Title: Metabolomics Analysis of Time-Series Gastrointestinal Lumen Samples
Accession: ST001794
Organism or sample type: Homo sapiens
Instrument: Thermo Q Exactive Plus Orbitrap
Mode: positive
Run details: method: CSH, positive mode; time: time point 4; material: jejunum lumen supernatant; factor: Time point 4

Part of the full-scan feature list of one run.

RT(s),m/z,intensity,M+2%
434,215.106,1.2e5,-
434,837.666,1.5e5,-
434,198.197,1.3e5,-
435,385.380,1.0e5,-
435,158.063,1.0e5,-
435,836.662,2.8e5,-
436,196.181,1.7e5,-
436,196.220,1.1e5,-
436,139.123,6.8e5,-
437,698.257,2.2e5,43
437,158.191,1.4e5,-
437,214.145,6.5e5,-
437,424.898,2.3e5,-
437,410.857,1.4e5,-
438,140.997,1.2e5,-
438,626.351,1.0e5,-
438,868.688,4.0e5,13
438,846.706,2.1e5,-
438,398.899,1.3e5,-
439,183.194,1.1e5,-
440,808.666,1.1e5,-
440,198.177,2.9e5,-
440,478.845,1.1e5,-
441,593.600,5.9e5,-
441,671.525,3.5e5,-
441,615.582,3.0e5,-
441,529.463,2.7e5,-
441,638.658,1.9e5,-
441,243.942,1.1e5,-
441,680.705,2.4e5,-
441,694.721,2.2e5,-
441,666.569,2.0e5,-
441,422.883,1.6e5,-
442,153.139,2.1e5,-
442,196.160,1.6e5,-
443,694.601,1.8e5,-
443,304.262,1.2e5,-
444,214.106,5.0e5,-
444,196.180,1.7e5,-
445,214.150,5.9e5,-
446,139.123,7.1e5,-
446,667.530,1.6e5,-
446,852.693,2.0e5,-
447,214.145,5.9e5,-
447,196.120,1.1e5,-
448,630.582,1.4e5,-
448,128.954,1.2e5,-
449,159.027,1.4e5,-
449,196.162,1.4e5,-
449,197.168,1.1e5,-
449,214.116,1.3e5,-
450,214.030,4.3e5,-
450,196.181,1.7e5,-
450,837.685,1.3e5,-
450,215.106,1.1e5,-
450,401.375,1.1e5,-
451,135.102,7.2e5,-
451,815.703,5.6e5,21
452,131.163,7.9e5,-
453,198.178,1.7e5,-
453,852.684,1.6e5,-
454,214.036,4.6e5,-
455,828.696,3.1e5,-
455,214.113,1.9e5,-
455,214.033,7.1e5,-
455,859.645,1.5e5,-
455,214.147,7.1e5,-
455,214.075,5.6e5,-
455,158.035,1.4e5,-
455,198.197,1.3e5,-
455,215.106,1.2e5,-
456,832.244,5.4e5,66
456,180.160,1.3e5,-
457,196.181,1.9e5,-
458,576.537,1.4e5,-
458,196.221,1.1e5,-
459,635.504,1.8e5,-
459,350.255,1.6e5,-
459,614.574,1.3e5,-
459,140.069,1.2e5,-
459,196.162,1.4e5,-
459,195.187,1.3e5,-
459,422.328,1.3e5,-
459,524.845,1.1e5,-
460,158.020,1.3e5,-
460,352.247,1.1e5,-
460,159.027,1.3e5,-
460,676.866,1.2e5,-
461,218.085,1.6e5,-
461,196.179,1.5e5,-
462,214.109,3.3e5,-
462,151.097,2.1e5,-
464,214.064,1.2e5,-
464,589.519,1.2e5,-
464,196.120,1.1e5,-
464,198.177,2.8e5,-
464,196.219,1.1e5,-
465,214.068,2.1e5,-
465,214.116,1.8e5,-
465,196.181,1.9e5,-
465,410.857,1.5e5,-
465,158.035,1.3e5,-
465,281.268,1.1e5,-
466,670.614,7.7e5,13
466,214.030,5.1e5,-
466,648.632,4.2e5,-
466,834.682,2.1e5,-
466,623.619,2.0e5,-
466,604.605,1.7e5,-
466,630.621,1.5e5,-
466,378.299,1.3e5,-
466,215.106,1.3e5,-
466,955.760,1.1e5,-
467,196.160,1.8e5,-
467,622.616,4.5e5,-
467,196.162,1.4e5,-
469,852.693,1.4e5,-
469,706.634,1.3e5,-
469,490.871,1.2e5,-
469,196.121,1.1e5,-
469,635.483,3.3e5,-
469,656.584,1.3e5,-
470,698.647,1.9e5,-
470,178.123,1.2e5,-
470,641.564,1.1e5,-
470,642.585,4.2e5,-
471,614.553,4.5e5,-
471,1009.787,1.3e5,-
471,684.631,2.4e5,-
471,661.540,1.5e5,-
472,198.178,3.3e5,-
472,692.837,1.2e5,-
472,215.106,1.1e5,-
472,158.035,1.1e5,-
472,227.956,1.1e5,-
473,864.693,1.9e5,-
473,772.277,2.8e5,42
473,196.181,1.7e5,-
473,566.891,1.3e5,-
474,466.887,1.9e5,-
474,482.858,1.0e5,-
474,448.352,1.2e5,-
476,167.155,1.7e5,-
476,770.455,1.6e5,-
476,896.720,2.6e5,-
476,769.452,2.0e5,-
477,874.737,1.2e5,-
478,836.698,2.8e5,-
478,214.033,6.7e5,-
478,214.071,3.2e5,-
479,158.020,1.4e5,-
479,159.027,1.3e5,-
479,321.261,1.2e5,-
480,214.150,5.8e5,-
480,142.004,4.3e5,-
480,334.237,1.4e5,-
480,366.374,1.3e5,-
480,199.181,1.1e5,-
481,214.068,2.5e5,-
481,214.148,7.1e5,-
481,213.228,1.6e5,-
481,214.958,1.6e5,-
481,422.328,1.4e5,-
481,198.197,1.4e5,-
481,385.380,1.2e5,-
481,215.106,1.0e5,-
483,214.036,5.6e5,-
483,880.725,2.0e5,-
483,861.662,4.4e5,22
483,214.064,1.3e5,-
483,858.744,1.1e5,-
484,200.193,1.8e5,-
484,196.181,1.5e5,-
484,478.846,1.4e5,-
486,658.614,3.2e5,-
486,636.631,1.8e5,-
486,341.318,1.5e5,-
486,220.052,1.7e5,-
486,142.160,1.3e5,-
486,909.260,1.3e5,-
486,158.035,1.2e5,-
486,214.064,1.1e5,-
487,659.617,2.3e5,-
487,196.160,1.8e5,-
487,196.180,1.4e5,-
487,158.020,1.3e5,-
487,209.202,1.1e5,-
487,416.375,1.1e5,-
487,414.870,1.3e5,-
488,556.862,1.5e5,-
488,907.264,3.8e5,-
488,906.263,3.5e5,-
488,933.274,1.6e5,48
488,122.097,1.0e5,-
488,649.519,1.2e5,-
489,291.244,1.1e5,-
490,856.727,2.6e5,-
490,196.162,1.2e5,-
490,196.119,1.1e5,-
491,214.150,6.0e5,-
